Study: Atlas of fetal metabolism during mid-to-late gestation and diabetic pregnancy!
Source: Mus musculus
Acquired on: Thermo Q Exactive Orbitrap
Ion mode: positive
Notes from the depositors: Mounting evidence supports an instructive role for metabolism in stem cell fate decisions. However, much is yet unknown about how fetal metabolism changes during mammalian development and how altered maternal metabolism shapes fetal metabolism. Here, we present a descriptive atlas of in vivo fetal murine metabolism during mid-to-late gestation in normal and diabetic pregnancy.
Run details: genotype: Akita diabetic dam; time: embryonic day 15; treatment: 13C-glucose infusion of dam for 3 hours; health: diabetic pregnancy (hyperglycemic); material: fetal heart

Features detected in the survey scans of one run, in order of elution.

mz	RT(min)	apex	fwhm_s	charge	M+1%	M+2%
406.887	18.23	1.2e4	315	-	-	-
118.073	18.23	4.1e3	225	-	-	-
352.971	18.23	4.1e3	25	-	-	-
198.112	18.23	3.7e3	57	-	-	-
262.938	18.28	1.2e4	329	-	-	-
238.898	18.28	7.1e3	273	-	-	-
257.932	18.28	4.9e3	131	-	-	-
251.993	18.28	4.9e3	81	-	-	-
177.086	18.28	4.8e3	177	-	-	-
230.174	18.28	4.1e3	86	-	-	-
296.926	18.35	3.4e4	345	-	-	-
184.961	18.35	1.3e4	332	-	-	-
261.946	18.35	7.4e3	314	-	-	-
284.920	18.35	5.9e3	315	-	-	-
352.937	18.35	5.0e3	224	-	-	-
201.973	18.35	4.4e3	103	-	-	-
198.149	18.35	3.8e3	39	-	-	-
129.091	18.35	3.8e3	75	-	-	-
215.157	18.35	3.8e3	32	-	-	-
91.055	18.35	3.5e3	35	-	-	-
306.928	18.40	8.7e3	329	-	-	-
354.035	18.40	6.2e3	301	-	-	-
332.185	18.40	5.4e3	322	-	-	-
454.869	18.40	4.5e3	96	-	-	-
116.107	18.40	4.1e3	28	-	-	-
113.071	18.40	4.0e3	39	-	-	-
228.951	18.46	1.5e4	336	-	-	-
212.137	18.46	1.3e4	28	-	-	-
419.892	18.46	5.8e3	307	-	-	-
195.974	18.46	5.2e3	135	-	-	-
458.885	18.46	5.0e3	155	-	-	-
172.169	18.46	4.7e3	184	-	-	-
199.990	18.46	4.4e3	82	-	-	-
223.954	18.52	4.8e3	114	-	-	-
432.887	18.52	4.2e3	25	-	-	-
142.939	18.52	3.6e3	36	-	-	-
202.068	18.58	7.9e3	341	-	-	-
212.015	18.64	1.3e4	39	-	-	-
79.023	18.69	1.1e4	57	-	-	-
328.910	18.69	7.2e3	249	-	-	-
302.869	18.69	4.3e3	89	-	-	-
221.074	18.69	4.2e3	88	-	-	-
152.093	18.69	4.2e3	18	-	-	-
79.024	18.82	4.7e3	81	-	-	-
198.905	18.82	4.4e3	166	-	-	-
199.014	18.88	5.4e3	304	-	-	-
244.117	18.88	4.3e3	53	-	-	-
215.016	18.88	3.9e3	84	-	-	-
163.033	18.93	9.1e3	332	-	-	-
180.939	18.93	8.2e3	332	-	-	-
375.902	18.93	5.4e3	143	-	-	-
313.933	18.93	3.6e3	21	-	-	-
168.044	18.93	3.4e3	21	-	-	-
128.071	18.99	4.3e3	25	-	-	-
147.076	18.99	4.3e3	74	-	-	-
204.160	18.99	4.1e3	56	-	-	-
187.133	18.99	4.0e3	14	-	-	-
224.128	18.99	4.0e3	28	-	-	-
123.007	18.99	3.7e3	56	-	-	-
124.041	19.05	5.3e3	315	-	-	-
178.956	19.05	4.9e3	301	-	-	-
91.054	19.05	3.9e3	83	-	-	-
244.940	19.05	3.7e3	31	-	-	-
79.014	19.11	8.2e3	515	-	-	-
405.199	19.11	4.8e3	169	-	-	-
122.006	19.17	3.0e4	336	-	-	-
143.040	19.23	1.5e5	390	-	-	-
190.144	19.23	4.6e3	274	-	-	-
274.906	19.28	6.4e3	282	-	-	-
199.990	19.28	4.0e3	21	-	-	-
272.258	19.28	3.9e3	63	-	-	-
163.075	19.28	3.9e3	24	-	-	-
219.983	19.40	4.9e4	329	-	-	-
212.127	19.40	3.5e4	73	-	-	-
453.902	19.40	1.1e4	295	-	-	-
79.029	19.40	8.9e3	102	-	-	-
102.013	19.40	7.2e3	333	-	-	-
203.006	19.40	7.0e3	318	-	-	-
258.928	19.40	4.1e3	98	-	-	-
162.998	19.40	4.0e3	35	-	-	-
212.055	19.46	8.8e3	98	-	-	-
437.897	19.46	5.7e3	297	-	-	-
150.027	19.46	4.4e3	98	-	-	-
212.012	19.52	2.3e4	24	-	-	-
538.839	19.52	6.5e3	293	-	-	-
245.020	19.52	6.0e3	289	-	-	-
211.957	19.52	4.2e3	45	-	-	-
413.884	19.52	3.9e3	38	-	-	-
300.923	19.57	1.7e4	338	-	-	-
274.959	19.57	9.4e3	328	-	-	-
212.115	19.57	5.9e3	45	-	-	-
421.321	19.57	4.8e3	191	-	-	-
230.175	19.57	4.1e3	104	-	-	-
152.093	19.57	4.1e3	66	-	-	-
216.123	19.57	3.7e3	38	-	-	-
169.086	19.63	4.3e3	52	-	-	-
124.004	19.63	4.0e3	138	-	-	-
352.920	19.69	4.8e3	272	-	-	-
226.159	19.69	3.8e3	28	-	-	-
188.176	19.75	3.2e4	83	-	-	-
432.887	19.75	4.7e3	21	-	-	-
162.112	19.75	4.1e3	28	-	-	-
264.159	19.75	3.6e3	25	-	-	-
177.055	19.81	5.0e3	258	-	-	-
298.922	19.81	4.0e3	59	-	-	-
300.910	19.81	3.7e3	38	-	-	-
212.179	19.87	1.3e4	31	-	-	-
174.149	19.87	5.0e3	225	-	-	-
299.956	19.92	4.5e3	160	-	-	-
403.937	19.98	5.8e3	293	-	-	-
79.024	19.98	4.9e3	59	-	-	-
302.869	19.98	4.5e3	153	-	-	-
100.040	19.98	4.1e3	147	-	-	-
212.052	20.04	1.3e4	35	-	-	-
240.048	20.04	1.1e4	355	-	-	-
166.064	20.04	9.1e3	370	-	-	-
360.902	20.04	7.6e3	304	-	-	-
125.038	20.04	6.6e3	336	-	-	-
163.075	20.04	4.6e3	66	-	-	-
96.048	20.04	4.3e3	41	-	-	-
164.067	20.09	6.0e4	363	-	-	-
180.044	20.09	3.1e4	380	-	-	-
176.128	20.09	3.7e3	24	-	-	-
144.043	20.15	7.3e3	340	-	-	-
338.894	20.15	5.7e3	297	-	-	-
221.074	20.15	4.2e3	163	-	-	-
145.019	20.21	1.8e4	350	-	-	-
298.959	20.21	4.8e3	199	-	-	-
312.900	20.21	4.6e3	107	-	-	-
432.887	20.21	4.4e3	45	-	-	-
123.007	20.21	4.3e3	48	-	-	-
213.094	20.27	1.8e4	179	-	-	-
156.990	20.27	5.5e3	205	-	-	-
220.177	20.27	4.1e3	62	-	-	-
189.123	20.27	4.1e3	35	-	-	-
188.092	20.27	4.0e3	194	-	-	-
284.170	20.27	3.9e3	38	-	-	-
178.099	20.27	3.8e3	31	-	-	-
212.061	20.33	3.4e4	52	-	-	-
212.138	20.33	1.1e4	69	-	-	-
335.907	20.33	8.8e3	314	-	-	-
321.912	20.33	8.0e3	296	-	-	-
212.114	20.33	7.9e3	28	-	-	-
198.962	20.33	6.3e3	322	-	-	-
275.956	20.33	5.6e3	311	-	-	-
316.991	20.33	5.4e3	290	-	-	-
177.086	20.33	4.8e3	149	-	-	-
322.903	20.33	4.6e3	45	-	-	-
223.954	20.33	4.2e3	45	-	-	-
412.850	20.33	3.9e3	31	-	-	-
274.944	20.38	2.8e4	341	-	-	-
216.048	20.38	1.6e4	314	-	-	-
384.905	20.38	8.6e3	328	-	-	-
200.951	20.38	6.4e3	311	-	-	-
337.940	20.38	6.3e3	296	-	-	-
161.050	20.38	6.2e3	326	-	-	-
259.963	20.38	5.6e3	268	-	-	-
150.027	20.38	4.3e3	28	-	-	-
134.063	20.38	3.8e3	73	-	-	-
118.050	20.38	3.8e3	17	-	-	-
212.126	20.44	3.2e4	21	-	-	-
212.176	20.44	2.6e4	45	-	-	-
120.024	20.44	2.0e4	347	-	-	-
79.040	20.44	7.5e3	232	-	-	-
251.993	20.44	5.8e3	180	-	-	-
352.971	20.44	5.5e3	236	-	-	-
239.014	20.44	4.7e3	261	-	-	-
255.232	20.44	4.1e3	90	-	-	-
379.898	20.50	4.6e3	202	-	-	-
458.885	20.50	4.6e3	52	-	-	-
179.107	20.50	3.7e3	31	-	-	-
274.994	20.55	3.4e4	341	-	-	-
375.925	20.55	1.0e4	285	-	-	-
294.025	20.55	9.3e3	321	-	-	-
244.117	20.55	4.8e3	180	-	-	-
211.957	20.55	4.2e3	93	-	-	-
216.160	20.55	4.1e3	76	-	-	-
434.857	20.55	3.9e3	24	-	-	-
118.101	20.55	3.7e3	28	-	-	-
212.130	20.61	3.3e4	24	-	-	-
277.957	20.61	1.6e4	327	-	-	-
359.921	20.61	6.7e3	318	-	-	-
180.086	20.61	6.4e3	321	-	-	-
191.110	20.61	4.2e3	17	-	-	-
437.924	20.61	4.1e3	90	-	-	-
273.960	20.67	7.7e4	341	-	-	-
215.973	20.67	3.2e4	325	-	-	-
156.003	20.67	2.0e4	293	-	-	-
214.939	20.67	8.9e3	322	-	-	-
260.943	20.67	7.5e3	290	-	-	-
165.067	20.67	6.7e3	336	-	-	-
192.958	20.67	5.3e3	135	-	-	-
253.967	20.67	5.2e3	286	-	-	-
331.944	20.67	5.0e3	243	-	-	-
300.910	20.67	3.8e3	31	-	-	-
258.928	20.67	3.7e3	59	-	-	-
198.001	20.73	5.4e4	342	-	-	-
212.062	20.73	3.4e4	24	-	-	-
142.005	20.73	3.2e4	332	-	-	-
303.902	20.73	7.0e3	321	-	-	-
189.123	20.73	4.2e3	125	-	-	-
195.983	20.79	5.4e4	329	-	-	-
212.014	20.79	1.9e4	49	-	-	-
421.321	20.79	4.3e3	59	-	-	-
169.086	20.79	3.7e3	38	-	-	-
197.017	20.84	1.0e5	338	-	-	-
162.070	20.84	1.2e4	347	-	-	-
178.099	20.84	4.9e3	114	-	-	-
272.258	20.84	4.3e3	14	-	-	-
367.911	20.84	4.0e3	31	-	-	-
251.978	20.90	2.8e4	337	-	-	-
218.984	20.90	1.5e4	322	-	-	-
282.925	20.90	9.3e3	304	-	-	-
278.928	20.90	7.9e3	311	-	-	-
79.041	20.90	7.2e3	17	-	-	-
322.904	20.90	4.1e3	79	-	-	-
216.123	20.90	3.5e3	24	-	-	-
212.059	20.96	3.3e4	14	-	-	-
244.940	20.96	4.7e3	45	-	-	-
167.047	20.96	4.0e3	52	-	-	-
288.253	20.96	3.8e3	45	-	-	-
290.918	20.96	3.3e3	38	-	-	-
269.004	21.01	2.0e4	316	-	-	-
212.119	21.01	6.2e3	41	-	-	-
143.048	21.01	5.6e3	318	-	-	-
105.085	21.01	3.9e3	21	-	-	-
257.967	21.08	1.0e4	344	-	-	-
294.056	21.08	7.3e3	325	-	-	-
224.076	21.08	4.3e3	38	-	-	-
79.015	21.13	8.6e3	69	-	-	-
372.033	21.13	4.3e3	86	-	-	-
237.981	21.13	3.7e3	17	-	-	-
198.112	21.19	3.7e3	45	-	-	-
212.011	21.25	1.5e4	31	-	-	-
212.123	21.25	7.0e3	21	-	-	-
355.946	21.25	5.5e3	236	-	-	-
220.177	21.25	4.5e3	38	-	-	-
152.093	21.25	4.5e3	28	-	-	-
91.054	21.25	4.0e3	38	-	-	-
199.990	21.25	3.8e3	21	-	-	-
191.027	21.30	5.9e3	275	-	-	-
462.146	21.36	5.6e3	353	-	-	-
413.884	21.36	3.9e3	121	-	-	-
252.991	21.36	3.8e3	24	-	-	-
157.028	21.47	1.9e4	356	-	-	-
297.948	21.47	8.7e3	264	-	-	-
162.045	21.47	6.6e3	303	-	-	-
79.029	21.54	9.9e3	228	-	-	-
284.988	21.54	5.3e3	153	-	-	-
118.100	21.54	3.6e3	21	-	-	-
212.103	21.59	2.2e4	353	-	-	-
155.990	21.59	9.4e3	320	-	-	-
169.086	21.59	3.9e3	24	-	-	-
212.013	21.65	2.3e4	42	-	-	-
139.029	21.65	1.0e4	236	-	-	-
277.968	21.65	6.4e3	218	-	-	-
79.003	21.65	6.3e3	28	-	-	-
123.040	21.71	4.4e4	363	-	-	-
196.967	21.71	2.1e4	329	-	-	-
260.997	21.71	2.0e4	300	-	-	-
199.996	21.71	1.6e4	322	-	-	-
304.987	21.71	8.4e3	300	-	-	-
244.940	21.71	4.1e3	21	-	-	-
349.067	21.71	4.0e3	163	-	-	-
143.030	21.71	3.8e3	48	-	-	-
187.108	21.71	3.6e3	38	-	-	-
119.040	21.76	1.2e5	340	-	-	-
212.060	21.76	3.5e4	35	-	-	-
212.074	21.76	1.2e4	17	-	-	-
180.003	21.76	1.2e4	300	-	-	-
212.115	21.76	1.1e4	28	-	-	-
174.013	21.76	1.1e4	279	-	-	-
223.980	21.76	8.5e3	318	-	-	-
212.122	21.76	6.0e3	38	-	-	-
226.097	21.76	5.6e3	59	-	-	-
230.175	21.76	4.0e3	76	-	-	-
272.033	21.76	3.9e3	62	-	-	-
131.081	21.76	3.8e3	21	-	-	-
188.941	21.76	3.7e3	21	-	-	-
187.133	21.82	4.2e3	83	-	-	-
206.102	21.82	3.7e3	28	-	-	-
263.960	21.88	1.3e4	289	-	-	-
254.063	21.88	7.1e3	296	-	-	-
79.024	21.88	5.2e3	49	-	-	-
258.928	21.88	3.6e3	59	-	-	-
121.019	21.94	1.9e4	250	-	-	-
222.946	21.94	1.2e4	329	-	-	-
419.915	21.94	1.0e4	307	-	-	-
118.006	21.94	9.2e3	307	-	-	-
271.090	21.94	7.7e3	311	-	-	-
175.990	21.94	5.4e3	286	-	-	-
211.952	21.94	4.5e3	111	-	-	-
142.052	21.94	4.2e3	48	-	-	-
215.157	21.94	3.8e3	42	-	-	-
127.075	21.94	3.8e3	14	-	-	-
145.086	21.94	3.3e3	38	-	-	-
275.941	22.00	6.8e3	307	-	-	-
164.025	22.00	4.2e3	76	-	-	-
198.017	22.05	6.0e3	308	-	-	-
332.053	22.05	5.5e3	236	-	-	-
178.969	22.11	2.4e4	315	-	-	-
88.058	22.11	2.3e4	641	-	-	-
163.029	22.11	1.8e4	329	-	-	-
341.937	22.11	1.0e4	296	-	-	-
217.007	22.11	9.1e3	272	-	-	-
281.970	22.11	5.6e3	194	-	-	-
79.024	22.11	4.9e3	41	-	-	-
96.024	22.11	4.6e3	93	-	-	-
216.123	22.11	4.0e3	52	-	-	-
105.085	22.11	3.9e3	73	-	-	-
188.025	22.11	3.6e3	66	-	-	-
212.176	22.17	2.4e4	65	-	-	-
138.070	22.17	5.5e3	225	-	-	-
212.068	22.17	5.4e3	56	-	-	-
437.924	22.17	3.4e3	17	-	-	-
199.980	22.23	1.5e4	303	-	-	-
203.993	22.23	8.0e3	293	-	-	-
319.929	22.23	6.2e3	311	-	-	-
344.955	22.23	5.1e3	180	-	-	-
176.128	22.23	4.0e3	38	-	-	-
250.994	22.29	5.2e4	313	-	-	-
233.967	22.29	2.6e4	327	-	-	-
219.971	22.29	2.0e4	278	-	-	-
347.981	22.29	5.1e3	225	-	-	-
162.998	22.29	4.6e3	114	-	-	-
155.982	22.29	4.1e3	31	-	-	-
135.067	22.34	9.5e4	352	-	-	-
95.040	22.34	1.5e4	211	-	-	-
247.983	22.34	1.3e4	296	-	-	-
106.069	22.34	7.3e3	307	-	-	-
100.040	22.34	4.1e3	94	-	-	-
149.082	22.34	4.0e3	94	-	-	-
174.001	22.40	5.3e4	303	-	-	-
173.017	22.40	4.2e4	296	-	-	-
166.046	22.40	3.2e4	339	-	-	-
182.029	22.40	8.0e3	156	-	-	-
174.947	22.40	7.5e3	311	-	-	-
79.003	22.40	5.7e3	31	-	-	-
84.045	22.40	4.4e3	94	-	-	-
79.040	22.46	8.2e3	55	-	-	-
325.960	22.46	6.0e3	293	-	-	-
139.018	22.57	1.9e5	356	1	5	-
182.024	22.57	6.8e4	300	-	-	-
141.051	22.57	3.6e4	346	-	-	-
195.977	22.57	2.1e4	148	-	-	-
116.002	22.57	1.6e4	325	-	-	-
200.932	22.57	1.2e4	156	-	-	-
159.008	22.57	1.1e4	243	-	-	-
220.919	22.57	7.4e3	318	-	-	-
171.959	22.57	6.6e3	296	-	-	-
80.021	22.57	6.4e3	371	-	-	-
300.965	22.57	5.9e3	229	-	-	-
168.044	22.57	5.1e3	198	-	-	-
99.056	22.57	3.9e3	35	-	-	-
97.992	22.63	7.6e4	339	-	-	-
162.929	22.63	7.5e4	338	-	-	-
137.984	22.63	7.4e4	338	-	-	-
136.950	22.63	4.3e4	335	-	-	-
96.958	22.63	3.9e4	325	-	-	-
291.068	22.63	3.7e4	298	-	-	-
304.936	22.63	2.2e4	321	-	-	-
140.997	22.63	2.1e4	253	-	-	-
275.091	22.63	1.6e4	305	-	-	-
197.009	22.63	1.6e4	307	-	-	-
239.964	22.63	1.4e4	318	-	-	-
236.897	22.63	1.1e4	318	-	-	-
212.986	22.63	9.5e3	275	-	-	-
240.998	22.63	7.6e3	278	-	-	-
150.076	22.63	7.4e3	387	-	-	-
260.912	22.63	7.1e3	321	-	-	-
256.975	22.63	6.9e3	303	-	-	-
282.973	22.63	6.5e3	204	-	-	-
130.933	22.63	6.1e3	261	-	-	-
281.921	22.63	5.7e3	177	-	-	-
139.982	22.63	5.7e3	173	-	-	-
160.930	22.63	4.7e3	80	-	-	-
220.177	22.63	4.6e3	66	-	-	-
134.063	22.63	4.4e3	90	-	-	-
290.034	22.69	3.9e4	310	-	-	-
130.050	22.69	7.8e3	370	-	-	-
129.091	22.69	5.1e3	229	-	-	-
356.005	22.75	1.7e4	338	-	-	-
274.057	22.75	1.5e4	320	-	-	-
212.105	22.80	3.9e4	383	-	-	-
257.153	22.80	3.7e4	30	-	-	-
212.033	22.80	2.8e4	40	-	-	-
339.264	22.80	2.1e4	23	-	-	-
296.051	22.80	1.9e4	30	-	-	-
212.053	22.80	1.4e4	41	-	-	-
340.041	22.80	1.1e4	34	-	-	-
399.250	22.80	9.8e3	23	-	-	-
204.160	22.80	9.1e3	47	-	-	-
223.063	22.80	8.6e3	20	-	-	-
327.227	22.80	8.0e3	23	-	-	-
212.086	22.85	5.7e4	37	-	-	-
212.128	22.85	5.4e4	47	-	-	-
351.937	22.85	3.9e4	334	-	-	-
297.960	22.85	3.7e4	348	-	-	-
346.981	22.85	3.2e4	327	-	-	-
318.300	22.85	2.8e4	27	-	-	-
